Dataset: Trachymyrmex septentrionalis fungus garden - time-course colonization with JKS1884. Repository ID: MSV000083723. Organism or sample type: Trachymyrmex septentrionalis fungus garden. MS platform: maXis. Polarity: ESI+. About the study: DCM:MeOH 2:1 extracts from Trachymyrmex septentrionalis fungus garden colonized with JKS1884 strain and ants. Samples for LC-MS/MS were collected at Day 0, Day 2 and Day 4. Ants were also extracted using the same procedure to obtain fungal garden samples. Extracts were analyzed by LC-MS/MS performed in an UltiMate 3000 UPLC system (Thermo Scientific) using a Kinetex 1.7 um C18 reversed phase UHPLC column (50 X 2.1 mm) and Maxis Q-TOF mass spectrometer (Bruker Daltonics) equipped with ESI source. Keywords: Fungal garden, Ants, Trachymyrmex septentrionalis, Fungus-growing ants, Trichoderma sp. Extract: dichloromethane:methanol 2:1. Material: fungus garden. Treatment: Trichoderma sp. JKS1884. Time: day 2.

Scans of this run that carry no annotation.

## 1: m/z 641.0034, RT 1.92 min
-----
602.0260, 100
640.9991, 23
323.1076, 15
478.5206, 11
540.0001, 11
477.9793, 11
602.9583, 11
381.1900, 11
309.9617, 10
603.0022, 10
361.1638, 10
293.1810, 10
315.1671, 10
259.0847, 10
293.0918, 9
258.1576, 9
374.1171, 9
604.0137, 9
-----

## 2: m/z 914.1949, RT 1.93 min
-----
293.1719, 100
294.1761, 24
295.1560, 21
644.0112, 17
136.0773, 14
249.1627, 10
295.1854, 10
291.1604, 9
622.0300, 7
295.0880, 6
137.0770, 6
334.1920, 5
357.1492, 4
156.0365, 4
719.8210, 4
132.1067, 4
296.2405, 4
359.2097, 4
-----

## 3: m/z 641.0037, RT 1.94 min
-----
602.0257, 100
455.9778, 15
310.1738, 12
141.1038, 10
357.1211, 10
367.1266, 10
188.0206, 10
334.1342, 10
232.0864, 10
540.0121, 9
361.1140, 8
425.9232, 8
623.1494, 8
356.1620, 8
235.1640, 8
239.0531, 8
181.1321, 8
326.0777, 8
-----

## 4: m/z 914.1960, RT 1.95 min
-----
293.1719, 100
294.1731, 20
295.1646, 19
644.0037, 17
136.0814, 17
291.1555, 10
295.0782, 10
296.1642, 4
294.1429, 4
295.1036, 4
321.1776, 3
479.1099, 3
571.0009, 3
511.0061, 3
203.0511, 3
253.1095, 3
309.1078, 3
622.0403, 3
-----

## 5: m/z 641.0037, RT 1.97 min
-----
602.0264, 100
641.0012, 30
518.0052, 15
203.1076, 12
235.0975, 12
367.0929, 11
316.0919, 10
357.1275, 10
564.1642, 9
227.1295, 9
311.1428, 9
370.9592, 9
535.0817, 9
243.0445, 9
343.1456, 9
121.0876, 8
327.0157, 8
369.1766, 8
-----

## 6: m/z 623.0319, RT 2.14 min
-----
540.0056, 100
623.0319, 93
477.9892, 37
558.0164, 29
475.9937, 21
393.9703, 20
455.9872, 17
415.9724, 14
413.9760, 14
541.0081, 12
331.9530, 11
351.9595, 9
289.9427, 7
457.9828, 5
373.9643, 4
287.9481, 4
333.9493, 4
559.0190, 4
-----

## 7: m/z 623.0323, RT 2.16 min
-----
540.0052, 100
623.0320, 94
477.9877, 40
558.0159, 34
393.9697, 25
475.9917, 25
455.9863, 22
413.9753, 15
415.9712, 15
541.0067, 12
331.9535, 11
351.9593, 9
289.9433, 7
457.9828, 7
291.9356, 5
287.9479, 5
395.9653, 5
353.9533, 4
-----

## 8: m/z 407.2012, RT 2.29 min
-----
248.1143, 100
130.0909, 47
120.0843, 16
230.0984, 15
249.1161, 14
244.1258, 11
192.0719, 8
131.0981, 8
201.1261, 8
269.1144, 7
263.1344, 7
228.0755, 7
306.1702, 7
155.1197, 7
315.0967, 6
145.0737, 6
202.1044, 6
200.0924, 6
-----

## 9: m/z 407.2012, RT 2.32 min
-----
248.1137, 100
130.0897, 51
230.1019, 16
249.1130, 14
120.0855, 14
262.1316, 11
144.0687, 10
220.0956, 9
202.1041, 7
201.1240, 7
179.0770, 6
407.2000, 5
243.1714, 5
253.1149, 5
371.0692, 5
158.1250, 5
250.1275, 5
131.0907, 5
-----

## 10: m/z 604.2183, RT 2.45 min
-----
145.0648, 100
199.0735, 61
221.0790, 44
99.0623, 38
274.1011, 36
307.1569, 30
256.0904, 29
130.0511, 29
321.1286, 27
323.1420, 25
263.1311, 23
181.0624, 22
313.1093, 21
146.0650, 20
245.1245, 19
301.0684, 18
325.1213, 18
307.1205, 17
-----

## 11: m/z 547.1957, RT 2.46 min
-----
130.0536, 100
217.0832, 82
199.0725, 36
221.0833, 35
276.1454, 18
218.0896, 18
171.0798, 17
200.0586, 13
258.1339, 13
262.1294, 13
313.1112, 13
201.1270, 13
277.0849, 12
267.1179, 12
231.0660, 10
235.0399, 10
263.1337, 10
281.1356, 10
-----

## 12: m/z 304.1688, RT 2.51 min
-----
158.1200, 100
159.0937, 75
188.0719, 48
144.1062, 32
132.0845, 21
130.0713, 19
146.0624, 18
144.0848, 17
146.1184, 14
131.0849, 13
137.1006, 12
133.0904, 12
170.0592, 11
160.0974, 11
173.1299, 8
161.0987, 8
116.0758, 7
98.1017, 7
-----

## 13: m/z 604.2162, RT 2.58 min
-----
145.0638, 100
199.0717, 62
221.0823, 28
274.1031, 27
256.0947, 20
181.0632, 16
313.1121, 15
295.0999, 14
130.0547, 11
277.0930, 9
217.1226, 9
245.1140, 8
99.0618, 8
325.1642, 8
153.0696, 8
203.0701, 7
235.0443, 7
222.0830, 6
-----

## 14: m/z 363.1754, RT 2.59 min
-----
204.0879, 100
132.0842, 23
176.0946, 18
120.0840, 17
186.0775, 16
174.0789, 15
116.0764, 13
156.0706, 13
178.0877, 12
205.0930, 11
214.0723, 10
263.1415, 10
130.0548, 8
150.0532, 8
221.1311, 8
219.1566, 8
124.0830, 7
122.0637, 7
-----

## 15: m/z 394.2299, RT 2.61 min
-----
136.0794, 100
279.1331, 93
120.0852, 77
183.1142, 65
182.1325, 48
185.1682, 36
201.1258, 31
220.1004, 29
200.1385, 28
116.0771, 23
102.0601, 20
137.0654, 18
280.1370, 16
213.1302, 16
166.0906, 15
233.1640, 15
184.1201, 15
249.1569, 13
-----

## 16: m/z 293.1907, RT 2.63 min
-----
202.1089, 100
102.0959, 39
145.0527, 21
123.1194, 18
193.1398, 11
228.1270, 10
116.0766, 8
203.1169, 8
128.1115, 7
223.0482, 6
162.0798, 6
291.1203, 5
130.0690, 4
291.1622, 4
180.1041, 4
159.1214, 4
284.1925, 4
175.1178, 4
-----

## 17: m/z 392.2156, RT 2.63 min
-----
136.0775, 100
183.1147, 52
279.1299, 43
182.1302, 38
249.1605, 27
116.0760, 26
166.0919, 19
218.0810, 14
165.0220, 14
185.1692, 14
220.0951, 13
129.0719, 13
201.1235, 13
261.0744, 11
120.0844, 11
200.1393, 11
166.0499, 11
230.1272, 10
-----

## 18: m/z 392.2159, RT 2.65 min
-----
136.0786, 100
116.0743, 28
120.0849, 25
249.1624, 21
218.0835, 20
279.1334, 19
201.1244, 16
166.0882, 12
183.1133, 11
102.0638, 9
164.0394, 8
182.1330, 8
249.1282, 7
182.0858, 7
129.1090, 6
278.1006, 6
173.1244, 6
211.1461, 6
-----

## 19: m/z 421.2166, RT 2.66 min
-----
262.1285, 100
144.1055, 65
133.0532, 49
276.1447, 49
224.0568, 23
263.1315, 19
244.1190, 18
209.1321, 17
98.1018, 15
258.1340, 14
421.2219, 11
145.1022, 9
403.1696, 8
277.1466, 7
149.0796, 7
261.1225, 6
181.1402, 6
203.0912, 5
-----

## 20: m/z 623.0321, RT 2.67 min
-----
540.0060, 100
623.0321, 96
477.9885, 40
558.0161, 32
475.9930, 22
393.9694, 21
455.9865, 19
413.9747, 14
415.9718, 14
541.0064, 11
331.9525, 10
351.9588, 8
457.9818, 7
289.9441, 7
353.9531, 6
373.9661, 5
395.9662, 5
559.0190, 4
-----

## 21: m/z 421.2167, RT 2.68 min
-----
262.1299, 100
144.1056, 82
133.0528, 71
276.1443, 63
258.1330, 20
244.1212, 16
277.1458, 14
209.1296, 12
224.0562, 12
263.1351, 12
98.1017, 10
130.0918, 10
220.0977, 9
216.1255, 9
145.1082, 9
120.0867, 8
159.0938, 6
421.2138, 6
-----

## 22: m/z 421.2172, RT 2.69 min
-----
262.1284, 100
144.1055, 62
133.0532, 38
276.1434, 30
263.1304, 14
244.1179, 14
98.0999, 11
277.1453, 9
258.1317, 8
220.0944, 8
216.1182, 5
224.0560, 5
145.1085, 5
421.2161, 4
120.0865, 4
245.1230, 3
141.1052, 3
264.1361, 3
-----

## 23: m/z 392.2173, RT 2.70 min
-----
279.1356, 100
136.0797, 53
190.0527, 38
164.0362, 38
120.0851, 35
201.1306, 33
116.0760, 29
130.0529, 26
166.0883, 24
231.1127, 21
185.1656, 17
229.1561, 17
144.1055, 16
233.1284, 15
276.1369, 15
233.0546, 15
231.1343, 14
120.0552, 14
-----

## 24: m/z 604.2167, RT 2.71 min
-----
145.0647, 100
199.0738, 52
221.0829, 45
274.1069, 26
245.1167, 26
130.0543, 23
181.0652, 19
203.0706, 18
213.1261, 17
217.1230, 16
99.0598, 15
256.0922, 15
295.1034, 15
263.1295, 14
277.0929, 14
146.0672, 13
127.0535, 10
159.0829, 10
-----

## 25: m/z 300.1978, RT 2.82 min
-----
144.1049, 100
202.1095, 31
216.1237, 26
159.0662, 17
245.1498, 10
123.1215, 10
171.1156, 7
145.0576, 7
217.1248, 6
203.1126, 6
189.1283, 5
145.1051, 5
175.1167, 5
159.1207, 4
116.0733, 4
227.1402, 4
209.1314, 4
116.1108, 4
-----

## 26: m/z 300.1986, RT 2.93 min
-----
202.1087, 100
216.1248, 63
102.0971, 38
123.1222, 26
189.1260, 25
145.0521, 20
143.1198, 18
217.1281, 13
159.0687, 13
245.1545, 12
203.1146, 10
115.0444, 7
99.0509, 7
147.1202, 6
193.1426, 6
171.1130, 6
187.1095, 6
132.1056, 6
-----

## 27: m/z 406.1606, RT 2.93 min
-----
164.0365, 100
222.0404, 67
278.1006, 54
232.1002, 30
166.0526, 26
247.0686, 25
199.1812, 18
250.1104, 16
259.0752, 12
230.0490, 11
178.0477, 10
146.0864, 10
279.1088, 10
196.1488, 9
165.0502, 9
269.1152, 9
165.0219, 9
231.1119, 8
-----

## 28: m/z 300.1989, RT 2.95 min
-----
202.1089, 100
216.1243, 70
102.0964, 47
123.1215, 44
189.1253, 42
159.0670, 28
143.1227, 28
145.0537, 16
193.1394, 15
132.1052, 15
217.1289, 12
99.0505, 12
171.1177, 12
245.1496, 11
203.1131, 10
228.1271, 9
173.1372, 9
124.1247, 9
-----

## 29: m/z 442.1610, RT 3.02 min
-----
166.0518, 100
186.0929, 66
213.1250, 24
204.0657, 24
187.0954, 10
167.0519, 8
214.1295, 7
177.0884, 4
379.1359, 4
168.0560, 4
175.1129, 4
232.0584, 4
136.0623, 4
130.0909, 3
312.1415, 3
200.1076, 3
184.0779, 3
193.0660, 3
-----

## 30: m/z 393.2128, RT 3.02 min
-----
218.0464, 100
192.0668, 74
166.0539, 33
120.0833, 27
178.0550, 19
331.1273, 19
166.0913, 18
235.0722, 17
263.0651, 14
132.1069, 13
200.0698, 12
213.1247, 11
393.2184, 10
180.1038, 10
391.2064, 9
194.0471, 9
110.0268, 8
205.0985, 8
-----

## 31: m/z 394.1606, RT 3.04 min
-----
218.0457, 100
192.0646, 93
166.0539, 71
120.0851, 50
166.0901, 43
235.0728, 39
183.1168, 32
164.0353, 28
331.1351, 28
200.1373, 27
219.0473, 26
193.0648, 26
269.1512, 26
361.1624, 23
261.1151, 22
263.0644, 22
136.0787, 21
177.1001, 19
-----

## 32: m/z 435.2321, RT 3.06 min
-----
133.0520, 100
276.1441, 98
132.0686, 88
234.1133, 67
245.1504, 46
178.0514, 24
277.1381, 19
258.1359, 17
144.1050, 15
142.0488, 14
159.0760, 13
158.0604, 13
183.1208, 12
192.0645, 12
219.1184, 12
144.0953, 11
134.0573, 10
215.1390, 10
-----

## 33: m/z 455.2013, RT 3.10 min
-----
178.0881, 100
296.1129, 76
132.0841, 63
297.1158, 13
278.1027, 13
179.0920, 9
200.1405, 8
120.0848, 7
291.1667, 7
133.0872, 5
130.0686, 4
105.0752, 4
119.0382, 4
250.1077, 4
228.1361, 3
279.1041, 3
455.2040, 2
-----

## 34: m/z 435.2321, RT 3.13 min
-----
133.0535, 100
276.1444, 84
258.1320, 33
144.1066, 17
134.0567, 10
277.1474, 8
98.1023, 7
230.1417, 6
188.0735, 5
161.0462, 5
155.1246, 5
245.1481, 4
259.1363, 4
145.1080, 4
115.0437, 4
201.1242, 3
234.1147, 3
191.1122, 3
-----

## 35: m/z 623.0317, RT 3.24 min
-----
540.0056, 100
623.0317, 91
477.9893, 41
558.0169, 34
475.9926, 22
393.9709, 22
455.9871, 21
415.9728, 15
413.9765, 14
331.9531, 13
541.0096, 12
351.9593, 11
457.9850, 7
289.9437, 7
329.9576, 5
373.9633, 5
269.9364, 5
353.9534, 5
-----

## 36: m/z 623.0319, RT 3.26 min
-----
623.0320, 100
540.0048, 95
477.9884, 36
558.0156, 30
393.9695, 20
455.9863, 19
475.9923, 18
413.9761, 14
415.9703, 13
331.9527, 10
541.0081, 10
351.9586, 7
289.9445, 6
457.9832, 5
478.9890, 5
353.9552, 4
290.9291, 4
373.9602, 4
-----

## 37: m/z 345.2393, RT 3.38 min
-----
114.1322, 100
233.1669, 27
173.1303, 27
185.1038, 25
175.1200, 20
115.1368, 14
120.0878, 12
329.1728, 10
142.0878, 8
239.1463, 8
283.1279, 8
247.1303, 7
201.1271, 7
281.1592, 7
105.0731, 7
161.1298, 7
188.1311, 6
146.1226, 6
-----

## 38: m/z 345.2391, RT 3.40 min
-----
114.1324, 100
233.1647, 18
175.1188, 18
120.0846, 17
261.1584, 15
185.1044, 11
288.2018, 7
171.1521, 7
146.1227, 6
173.1302, 6
283.1660, 5
263.1327, 5
159.1176, 4
121.0877, 4
329.1339, 4
157.1077, 4
289.2129, 4
183.1111, 4
-----

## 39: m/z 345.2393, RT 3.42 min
-----
114.1323, 100
233.1641, 29
175.1213, 24
120.0861, 19
115.1355, 13
271.1815, 9
288.1987, 8
185.1031, 7
261.1617, 7
116.0739, 7
146.1194, 6
234.1673, 5
239.1511, 5
142.0926, 5
329.1341, 5
147.0823, 4
119.0881, 4
121.0882, 4
-----

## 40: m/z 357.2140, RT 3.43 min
-----
216.1234, 100
202.1073, 56
159.0690, 48
123.1192, 29
187.1450, 18
173.1368, 18
199.1817, 17
319.1485, 16
255.1768, 16
217.1959, 14
145.1008, 14
189.1286, 14
242.1364, 12
188.1575, 12
269.1540, 12
143.1005, 12
203.1077, 12
229.1182, 11
-----

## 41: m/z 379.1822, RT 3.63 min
-----
220.0975, 100
232.0989, 29
234.1132, 28
178.0511, 25
379.1773, 23
220.0626, 23
166.0517, 22
221.1048, 17
315.1594, 15
377.1907, 14
241.1558, 14
299.1688, 11
377.2291, 11
189.1276, 11
187.1185, 10
233.1007, 9
211.1519, 9
225.1651, 9
-----

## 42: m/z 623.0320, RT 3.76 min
-----
540.0053, 100
623.0319, 90
477.9886, 39
558.0159, 31
393.9700, 23
475.9925, 23
455.9862, 21
413.9764, 16
331.9548, 13
541.0094, 13
415.9726, 12
351.9592, 8
289.9432, 7
457.9822, 7
395.9662, 5
353.9545, 5
287.9476, 5
290.9284, 4
-----

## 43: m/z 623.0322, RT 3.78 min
-----
540.0049, 100
623.0314, 89
477.9887, 37
558.0164, 33
475.9934, 22
393.9696, 22
455.9858, 19
413.9767, 15
415.9713, 14
331.9529, 12
541.0080, 11
351.9593, 7
457.9813, 6
289.9432, 6
290.9277, 5
478.9886, 5
269.9379, 4
287.9472, 4
-----

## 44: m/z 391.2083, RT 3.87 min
-----
391.2076, 100
232.0975, 43
178.0509, 34
389.1921, 29
234.1122, 24
166.0511, 15
222.0411, 14
194.0483, 9
149.1347, 7
371.1811, 7
172.1000, 6
287.1966, 5
269.1919, 5
161.1365, 5
179.0534, 5
133.1087, 5
187.1124, 5
278.1056, 5
-----

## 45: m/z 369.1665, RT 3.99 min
-----
369.1647, 100
243.1751, 26
285.1884, 24
159.1228, 20
173.1347, 17
189.1308, 17
185.1339, 15
267.1791, 15
227.1812, 14
171.1165, 14
109.1040, 13
225.1642, 13
147.1192, 13
228.1840, 13
303.1918, 13
175.1503, 12
175.1174, 12
257.1910, 12
-----

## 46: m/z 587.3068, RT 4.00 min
-----
213.1240, 100
234.1131, 91
262.1057, 33
214.1273, 14
235.1182, 11
232.0992, 7
116.0733, 7
178.0506, 6
184.0729, 4
263.1120, 3
241.1794, 3
558.0147, 2
-----

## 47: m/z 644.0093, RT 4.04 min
-----
546.2302, 100
195.1017, 56
235.1020, 41
361.2005, 35
644.0063, 34
404.1606, 31
403.1630, 29
449.1764, 28
389.1855, 26
138.0595, 26
348.1797, 24
247.0931, 24
336.0820, 23
255.2121, 22
111.0511, 22
291.1954, 22
173.1391, 21
290.1529, 21
-----

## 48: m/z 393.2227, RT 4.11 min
-----
257.1895, 100
393.2212, 71
229.1952, 60
275.2019, 38
159.1207, 36
391.2123, 29
121.1049, 25
173.1327, 22
239.1773, 19
193.1254, 17
145.1060, 15
163.1143, 15
234.1119, 14
215.1820, 14
135.1165, 12
181.1224, 10
147.1203, 9
191.1058, 9
-----

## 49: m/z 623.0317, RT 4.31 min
-----
623.0320, 100
540.0059, 99
477.9878, 37
558.0167, 34
393.9695, 22
475.9919, 21
455.9865, 20
415.9707, 13
413.9766, 12
331.9535, 12
541.0106, 11
351.9608, 7
289.9430, 7
457.9833, 5
478.9872, 5
353.9577, 5
329.9583, 5
291.9377, 5
-----

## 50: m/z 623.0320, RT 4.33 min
-----
540.0057, 100
623.0322, 95
477.9888, 38
558.0156, 34
475.9916, 24
393.9700, 22
455.9874, 19
415.9711, 14
413.9767, 14
541.0095, 12
331.9543, 12
351.9601, 8
457.9825, 7
289.9427, 5
353.9549, 5
559.0197, 5
287.9476, 5
478.9885, 5
-----

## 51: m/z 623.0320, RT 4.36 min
-----
623.0314, 100
540.0052, 94
477.9890, 36
558.0154, 32
475.9921, 21
393.9698, 20
455.9860, 18
413.9764, 13
331.9527, 12
415.9727, 12
541.0080, 11
351.9584, 8
289.9425, 6
457.9820, 6
291.9389, 5
559.0166, 4
478.9890, 4
373.9630, 4
-----

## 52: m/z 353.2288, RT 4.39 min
-----
353.2277, 100
287.1992, 32
119.0899, 25
133.1026, 22
105.0787, 20
275.1987, 18
161.1368, 17
159.1188, 17
193.1269, 17
185.1416, 16
195.1172, 16
211.1498, 16
243.2073, 15
145.1054, 14
177.1653, 14
147.1165, 13
183.0811, 13
293.1348, 13
-----

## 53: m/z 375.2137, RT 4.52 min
-----
375.2110, 100
147.1183, 17
96.0933, 15
131.0870, 14
111.0865, 13
338.2324, 13
161.1438, 12
197.1313, 12
157.0990, 11
199.1541, 11
253.1951, 11
129.0778, 11
269.1518, 10
187.1490, 10
107.0873, 10
271.2059, 10
171.1256, 10
357.1972, 10
-----

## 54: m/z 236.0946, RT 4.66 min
-----
187.0778, 100
178.1246, 11
119.0913, 11
171.0794, 8
191.0849, 5
196.0913, 5
234.2287, 5
201.0462, 5
161.1374, 4
214.0853, 4
133.1016, 4
217.0329, 4
163.1135, 4
199.1082, 4
193.0397, 4
109.0673, 4
136.0560, 4
159.0757, 4
-----

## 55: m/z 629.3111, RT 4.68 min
-----
315.1571, 100
187.0768, 67
269.1516, 15
316.1614, 14
213.0938, 10
183.1178, 9
121.0693, 6
145.0973, 6
457.1974, 6
145.0799, 6
188.0853, 6
100.0830, 5
303.1476, 5
123.1255, 5
149.0972, 5
626.3654, 5
203.1088, 5
353.2494, 5
-----

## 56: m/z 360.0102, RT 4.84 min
-----
282.2764, 100
300.2891, 90
270.2788, 26
301.2900, 23
315.1611, 18
109.1065, 14
283.2820, 13
358.2105, 12
264.2770, 11
207.1407, 10
135.1232, 9
272.1779, 9
149.0659, 8
252.2709, 8
109.0769, 8
271.2793, 8
145.0987, 8
121.0331, 8
-----

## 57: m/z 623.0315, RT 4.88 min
-----
623.0314, 100
540.0054, 95
477.9884, 36
558.0156, 32
393.9690, 20
475.9927, 19
455.9875, 16
415.9707, 13
413.9746, 12
331.9537, 11
541.0099, 10
351.9583, 8
353.9573, 6
457.9840, 6
289.9420, 5
287.9467, 4
333.9472, 4
478.9879, 4
-----

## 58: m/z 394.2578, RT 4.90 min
-----
273.2196, 100
149.1360, 87
348.2525, 81
191.1444, 70
214.1450, 65
161.1349, 60
175.1496, 59
121.1056, 52
147.1202, 50
135.1210, 50
255.2106, 49
200.1298, 44
266.1741, 42
301.2158, 39
177.1292, 37
172.0997, 33
109.1048, 32
191.1080, 32
-----

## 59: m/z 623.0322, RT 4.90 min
-----
623.0300, 100
540.0052, 95
477.9882, 36
558.0153, 28
475.9921, 19
393.9701, 18
455.9862, 16
415.9702, 13
541.0076, 12
413.9774, 11
331.9545, 8
351.9598, 6
457.9808, 6
289.9433, 6
395.9639, 4
353.9559, 4
478.9817, 4
269.9364, 4
-----

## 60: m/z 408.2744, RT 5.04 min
-----
273.2230, 100
362.2679, 74
255.2102, 61
121.1044, 59
149.1366, 58
301.2166, 53
191.1451, 47
161.1365, 43
135.1207, 43
175.1484, 43
177.1321, 35
147.1207, 30
228.1607, 29
173.1326, 27
186.1120, 24
163.1507, 24
191.1065, 23
159.1198, 22
-----

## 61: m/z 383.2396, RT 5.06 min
-----
295.1529, 100
223.1303, 80
335.2236, 23
296.1486, 14
224.1355, 11
149.0994, 11
247.0922, 11
383.2342, 10
129.0604, 10
263.1320, 9
123.1217, 8
202.1135, 7
115.0625, 7
196.1064, 6
317.2086, 6
323.9249, 6
143.0932, 6
200.1595, 6
-----

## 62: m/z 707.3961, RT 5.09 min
-----
247.1326, 100
207.1005, 65
221.1176, 57
365.1923, 53
331.1846, 39
248.1375, 28
261.1497, 27
247.0843, 22
285.0987, 21
269.1050, 20
287.1084, 18
217.0776, 15
366.1991, 15
195.1010, 15
219.1018, 14
235.1344, 14
267.1241, 14
365.2568, 13
-----

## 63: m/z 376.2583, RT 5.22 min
-----
376.2581, 100
302.1851, 39
292.2010, 34
209.1295, 26
293.1864, 18
275.1748, 13
218.1298, 9
303.1890, 6
208.1462, 6
210.1308, 4
294.1895, 3
219.1136, 3
358.2471, 3
125.0750, 3
126.0590, 2
276.1777, 2
274.1917, 1
191.1194, 1
-----

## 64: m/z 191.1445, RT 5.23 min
-----
107.0539, 100
146.0763, 32
161.0981, 29
121.0695, 28
132.0611, 20
133.0678, 17
105.0751, 15
145.0661, 15
103.0597, 12
131.0527, 10
128.0665, 9
108.0568, 8
162.1020, 7
135.0832, 7
106.0779, 5
147.0809, 5
115.0577, 4
149.0965, 4
-----

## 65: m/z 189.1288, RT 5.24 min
-----
107.0543, 100
161.0985, 28
146.0768, 26
121.0689, 25
133.0685, 24
132.0606, 20
135.0847, 11
131.0534, 11
105.0753, 9
133.1054, 9
134.0730, 7
145.0666, 6
103.0580, 6
128.0663, 6
162.1000, 5
147.0802, 5
149.0962, 4
144.0591, 3
-----

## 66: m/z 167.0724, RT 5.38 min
-----
123.0481, 100
121.0326, 50
95.0550, 31
151.0780, 25
149.0617, 9
122.0361, 8
111.0494, 8
124.0499, 5
110.0421, 4
123.0837, 3
105.0740, 3
139.0436, 3
152.0799, 3
121.0678, 2
107.0536, 2
-----

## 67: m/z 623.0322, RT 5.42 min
-----
540.0053, 100
623.0323, 88
477.9896, 39
558.0176, 32
393.9699, 25
475.9932, 24
455.9870, 19
415.9727, 15
413.9753, 13
541.0061, 13
331.9540, 10
289.9427, 9
351.9597, 8
457.9857, 6
287.9483, 6
269.9367, 6
353.9555, 5
395.9631, 5
-----

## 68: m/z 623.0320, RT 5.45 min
-----
623.0317, 100
540.0057, 90
477.9877, 37
558.0176, 28
475.9928, 20
393.9701, 17
455.9874, 16
415.9716, 12
413.9766, 12
541.0079, 10
331.9531, 9
351.9582, 8
289.9416, 6
457.9834, 5
395.9667, 4
353.9537, 4
478.9900, 4
125.9944, 4
-----

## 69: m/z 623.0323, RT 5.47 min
-----
540.0059, 100
623.0322, 99
477.9888, 40
558.0162, 33
393.9705, 22
475.9922, 21
455.9882, 20
413.9771, 14
415.9730, 13
541.0090, 12
331.9540, 10
351.9609, 9
457.9834, 7
289.9426, 6
353.9531, 5
395.9642, 5
478.9836, 5
373.9629, 4
-----

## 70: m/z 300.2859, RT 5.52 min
-----
280.2630, 100
282.2793, 93
283.2051, 84
140.1459, 83
161.1326, 83
163.1129, 62
255.2095, 61
270.2803, 51
298.3101, 51
264.2686, 46
254.2807, 35
281.2667, 33
191.1064, 33
123.1205, 32
95.0920, 28
185.1324, 28
253.1971, 27
121.1039, 27
-----

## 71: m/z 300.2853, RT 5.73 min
-----
282.2773, 100
252.2652, 27
253.1927, 21
283.2826, 17
264.2742, 15
140.1502, 9
211.1476, 7
109.1069, 7
197.1392, 7
95.0924, 6
96.0913, 6
284.2885, 5
265.2670, 5
145.0567, 5
235.1693, 5
298.3081, 5
147.1164, 4
159.1216, 4
-----

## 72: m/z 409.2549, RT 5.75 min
-----
321.1684, 100
280.1660, 59
169.0478, 45
397.2262, 34
225.1127, 21
409.2559, 15
153.0541, 15
398.2275, 15
226.1166, 13
211.1453, 13
211.0963, 12
241.1617, 12
322.1735, 12
263.1571, 10
280.1216, 9
379.2187, 8
209.1168, 8
291.1210, 8
-----

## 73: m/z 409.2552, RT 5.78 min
-----
321.1663, 100
169.0492, 25
322.1713, 18
281.1329, 14
280.1606, 9
409.2568, 7
183.0651, 7
225.1150, 6
156.0435, 5
247.0950, 4
308.1878, 4
157.1109, 4
184.0715, 3
211.0946, 3
293.1743, 3
276.2353, 3
197.0866, 3
185.1381, 3
-----

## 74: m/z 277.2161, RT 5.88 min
-----
105.0747, 100
107.0902, 92
135.1208, 79
121.1046, 63
147.1194, 48
133.1059, 45
95.0916, 37
119.0899, 35
131.0874, 34
159.1168, 28
117.0721, 25
185.1366, 22
161.1352, 18
275.2000, 18
161.0990, 17
134.1080, 17
146.1085, 14
187.1124, 14
-----
